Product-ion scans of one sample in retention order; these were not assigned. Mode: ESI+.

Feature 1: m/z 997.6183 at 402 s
- (518.321 100)
- (522.356 40)
- (519.325 25)
- (184.073 23)
- (496.340 21)
- (497.341 11)
- (104.107 9)
- (523.361 8)
- (459.248 6)
- (498.343 5)
- (520.326 5)
- (993.682 4)
- (544.345 4)
- (460.254 2)
- (502.293 2)
- (185.077 2)
- (540.359 2)
- (519.271 2)

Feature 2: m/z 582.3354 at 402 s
- (172.098 100)
- (313.271 52)
- (112.073 19)
- (154.089 15)
- (173.096 13)
- (314.273 11)
- (190.107 8)
- (459.255 6)
- (518.330 6)
- (184.074 5)
- (111.046 4)
- (241.949 4)
- (306.308 4)
- (338.183 4)
- (163.143 4)
- (268.018 4)
- (350.037 3)
- (274.974 3)

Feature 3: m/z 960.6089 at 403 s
- (480.306 100)
- (339.287 31)
- (481.309 28)
- (462.295 18)
- (340.291 7)
- (463.298 5)
- (482.313 4)
- (419.255 4)
- (522.353 3)
- (216.062 2)
- (308.293 1)

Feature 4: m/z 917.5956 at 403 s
- (480.305 100)
- (438.295 56)
- (339.287 51)
- (481.308 24)
- (462.296 20)
- (340.291 10)
- (439.299 10)
- (463.299 7)
- (482.315 6)
- (266.283 4)
- (284.293 4)
- (216.063 4)
- (419.252 4)
- (308.292 4)
- (420.285 3)
- (440.302 2)
- (364.258 2)
- (155.008 2)

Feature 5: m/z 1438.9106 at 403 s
- (480.305 100)
- (481.309 26)
- (959.608 18)
- (960.610 10)
- (522.352 9)
- (482.313 4)
- (496.331 4)
- (961.610 3)
- (523.356 3)
- (462.298 3)
- (502.289 2)
- (339.288 2)

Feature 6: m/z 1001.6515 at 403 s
- (522.352 100)
- (523.356 30)
- (184.073 18)
- (518.318 12)
- (524.357 6)
- (104.107 4)
- (519.323 4)
- (504.342 4)
- (496.333 2)
- (480.305 2)
- (524.273 2)
- (544.337 1)
- (520.325 1)
- (339.289 1)
- (522.253 1)

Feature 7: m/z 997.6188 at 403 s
- (522.352 100)
- (518.318 34)
- (184.072 28)
- (523.355 13)
- (519.321 9)
- (104.107 8)
- (496.338 4)
- (520.329 4)
- (339.290 3)
- (502.290 3)
- (480.302 3)
- (504.354 2)
- (459.246 2)
- (544.326 2)
- (497.337 2)
- (498.350 2)
- (481.306 1)
- (505.345 1)

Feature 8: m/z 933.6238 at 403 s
- (496.338 100)
- (497.340 26)
- (184.072 17)
- (104.108 16)
- (480.305 6)
- (454.291 5)
- (498.340 3)
- (478.328 3)
- (481.310 3)
- (455.284 2)
- (462.304 2)
- (339.283 2)
- (544.328 2)
- (496.243 2)
- (502.288 2)
- (185.076 1)
- (503.286 1)
- (518.323 1)

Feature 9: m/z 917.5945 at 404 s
- (480.306 100)
- (438.295 47)
- (339.287 39)
- (481.309 24)
- (462.295 21)
- (439.300 10)
- (340.291 8)
- (463.300 5)
- (482.314 4)
- (419.253 4)
- (420.283 2)
- (216.062 2)
- (308.294 2)
- (198.051 2)
- (284.291 2)
- (266.283 2)
- (440.301 1)
- (395.256 1)

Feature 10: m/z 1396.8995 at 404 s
- (480.307 100)
- (522.352 84)
- (523.355 25)
- (481.309 22)
- (438.297 13)
- (959.610 11)
- (917.598 9)
- (960.617 5)
- (482.312 5)
- (524.354 4)
- (918.594 4)
- (496.336 3)
- (439.302 3)
- (462.298 3)
- (502.283 2)
- (339.285 2)
- (919.613 1)
- (961.627 1)

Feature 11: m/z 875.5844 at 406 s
- (438.296 100)
- (439.299 28)
- (284.292 13)
- (420.286 9)
- (266.283 6)
- (198.052 3)
- (544.336 3)
- (421.287 3)
- (285.297 2)
- (440.295 2)
- (395.249 2)
- (396.255 2)
- (522.351 2)
- (142.025 1)
- (545.340 1)
- (523.348 1)
- (267.286 1)
- (364.262 1)

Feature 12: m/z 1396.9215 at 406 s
- (522.354 100)
- (523.357 25)
- (959.648 18)
- (960.645 12)
- (480.333 9)
- (524.352 3)
- (917.602 3)
- (481.310 2)
- (496.325 2)
- (1043.690 2)
- (544.334 2)
- (521.405 1)
- (961.658 1)
- (525.351 1)

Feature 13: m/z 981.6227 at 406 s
- (544.336 100)
- (545.342 33)
- (485.265 11)
- (104.108 10)
- (546.347 9)
- (522.354 8)
- (523.356 6)
- (502.313 3)
- (547.346 3)
- (497.343 3)
- (503.297 3)
- (496.335 3)
- (184.069 2)
- (480.346 2)
- (504.329 2)
- (486.267 2)
- (498.347 2)
- (502.241 2)

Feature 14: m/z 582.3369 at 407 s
- (172.096 100)
- (154.087 46)
- (313.271 34)
- (112.078 12)
- (190.106 12)
- (173.102 8)
- (184.072 7)
- (314.275 7)
- (155.091 6)
- (136.081 4)
- (104.106 4)
- (144.062 3)
- (564.320 2)
- (339.296 2)
- (128.111 2)
- (313.177 2)
- (530.341 2)
- (126.093 2)

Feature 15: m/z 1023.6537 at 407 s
- (544.336 100)
- (522.353 48)
- (545.338 28)
- (523.359 16)
- (502.330 10)
- (582.338 9)
- (1019.677 7)
- (104.109 6)
- (496.337 5)
- (546.348 5)
- (524.358 4)
- (480.337 4)
- (583.343 4)
- (1019.725 3)
- (1020.708 3)
- (485.249 3)
- (518.326 2)
- (1018.698 2)

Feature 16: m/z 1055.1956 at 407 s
- (522.351 100)
- (544.337 36)
- (523.356 22)
- (1043.707 21)
- (480.329 14)
- (1044.726 14)
- (104.106 13)
- (545.340 10)
- (572.363 6)
- (1051.725 5)
- (1053.690 4)
- (524.364 3)
- (1045.708 3)
- (1052.686 3)
- (1039.670 3)
- (184.073 3)
- (518.339 2)
- (496.348 2)

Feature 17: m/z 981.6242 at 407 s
- (544.334 100)
- (502.319 29)
- (545.343 23)
- (104.107 14)
- (546.341 10)
- (522.353 9)
- (480.335 9)
- (503.329 9)
- (485.263 8)
- (481.338 4)
- (443.263 4)
- (496.330 4)
- (498.342 4)
- (523.334 4)
- (503.292 3)
- (497.336 3)
- (105.109 3)
- (486.273 2)

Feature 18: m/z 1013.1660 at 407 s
- (522.352 100)
- (544.337 67)
- (545.344 23)
- (523.354 22)
- (480.341 22)
- (496.334 12)
- (104.105 10)
- (502.324 9)
- (546.339 9)
- (438.298 8)
- (1001.696 8)
- (481.329 7)
- (480.305 6)
- (482.356 6)
- (184.074 5)
- (532.341 5)
- (522.302 4)
- (524.352 4)

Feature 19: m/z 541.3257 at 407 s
- (485.261 100)
- (104.108 33)
- (486.264 9)
- (146.982 5)
- (339.287 4)
- (504.340 1)
- (86.096 1)
- (105.110 1)

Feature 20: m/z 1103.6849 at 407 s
- (522.353 100)
- (523.355 42)
- (544.333 15)
- (480.345 13)
- (104.108 12)
- (524.355 9)
- (545.351 5)
- (184.075 3)
- (544.269 3)
- (594.345 3)
- (523.131 3)
- (481.356 2)
- (510.358 2)
- (522.287 2)
- (480.264 2)
- (497.359 2)
- (443.245 2)
- (670.393 2)

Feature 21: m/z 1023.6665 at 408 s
- (544.334 100)
- (522.353 29)
- (545.340 26)
- (502.323 23)
- (104.106 21)
- (1023.671 21)
- (523.355 16)
- (503.325 9)
- (485.266 7)
- (546.344 6)
- (480.333 5)
- (582.337 3)
- (496.333 3)
- (105.113 3)
- (184.071 3)
- (625.453 3)
- (1019.695 3)
- (544.259 2)

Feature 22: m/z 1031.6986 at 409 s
- (522.354 100)
- (510.352 52)
- (184.071 44)
- (544.337 31)
- (523.361 24)
- (1031.703 24)
- (480.340 18)
- (545.339 16)
- (438.288 15)
- (511.355 14)
- (104.108 13)
- (502.319 12)
- (481.354 9)
- (485.261 8)
- (548.372 6)
- (596.370 6)
- (496.332 5)
- (486.265 5)

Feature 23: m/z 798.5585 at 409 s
- (502.323 100)
- (443.251 44)
- (104.107 33)
- (503.326 25)
- (444.253 12)
- (504.329 8)
- (459.242 3)
- (445.262 3)
- (522.346 3)
- (544.328 2)
- (86.098 2)
- (105.111 2)
- (184.066 2)
- (502.222 1)
- (505.339 1)

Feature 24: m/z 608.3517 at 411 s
- (172.096 100)
- (339.288 48)
- (154.087 17)
- (340.289 10)
- (112.077 10)
- (313.267 9)
- (173.100 6)
- (190.107 4)
- (110.084 3)
- (110.062 3)
- (174.071 3)
- (270.069 3)
- (344.103 3)
- (155.089 3)
- (485.274 3)
- (192.106 3)
- (239.242 2)
- (282.986 2)

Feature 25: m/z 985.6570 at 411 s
- (522.352 100)
- (523.357 28)
- (184.071 12)
- (104.109 6)
- (464.312 5)
- (504.344 4)
- (524.360 4)
- (544.336 3)
- (480.343 3)
- (502.322 2)
- (465.312 2)
- (520.263 2)
- (518.325 2)
- (522.258 1)
- (523.281 1)

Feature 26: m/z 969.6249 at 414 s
- (510.351 100)
- (464.311 44)
- (508.372 41)
- (506.324 34)
- (508.274 15)
- (511.353 14)
- (365.302 13)
- (509.376 10)
- (507.326 8)
- (104.107 8)
- (465.317 7)
- (184.073 4)
- (486.293 3)
- (446.293 3)
- (292.300 3)
- (366.313 3)
- (488.309 3)
- (492.346 2)

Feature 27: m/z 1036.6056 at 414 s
- (464.310 100)
- (510.355 31)
- (465.320 26)
- (572.367 21)
- (532.340 20)
- (104.107 18)
- (446.301 13)
- (570.355 13)
- (522.350 12)
- (544.332 9)
- (184.069 9)
- (573.370 7)
- (511.351 7)
- (508.379 7)
- (512.359 6)
- (571.354 6)
- (523.355 6)
- (466.314 4)

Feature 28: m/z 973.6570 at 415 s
- (510.352 100)
- (511.356 26)
- (506.355 11)
- (464.311 9)
- (508.374 9)
- (184.073 6)
- (512.358 5)
- (507.359 4)
- (104.108 4)
- (532.327 2)
- (509.370 2)
- (365.299 2)
- (465.313 1)
- (492.342 1)

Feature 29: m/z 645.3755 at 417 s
- (341.303 100)
- (188.090 53)
- (342.307 27)
- (152.070 21)
- (560.332 20)
- (206.101 19)
- (220.036 12)
- (140.070 11)
- (542.323 9)
- (170.083 7)
- (294.072 7)
- (561.336 7)
- (106.067 6)
- (122.060 5)
- (276.060 5)
- (134.060 5)
- (608.354 3)
- (590.345 3)

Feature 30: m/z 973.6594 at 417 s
- (510.351 100)
- (506.356 32)
- (464.310 30)
- (511.359 14)
- (507.361 14)
- (465.318 13)
- (570.358 11)
- (508.360 9)
- (104.108 9)
- (512.360 5)
- (292.300 5)
- (468.310 5)
- (184.072 4)
- (510.297 4)
- (511.276 4)
- (528.339 4)
- (488.305 4)
- (466.310 3)

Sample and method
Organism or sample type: Mus musculus
MS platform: maXis 4G
This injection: material: colon; extract: methanol-water (7:3); treatment: vehicle
Project: Bile acids gavage experiment
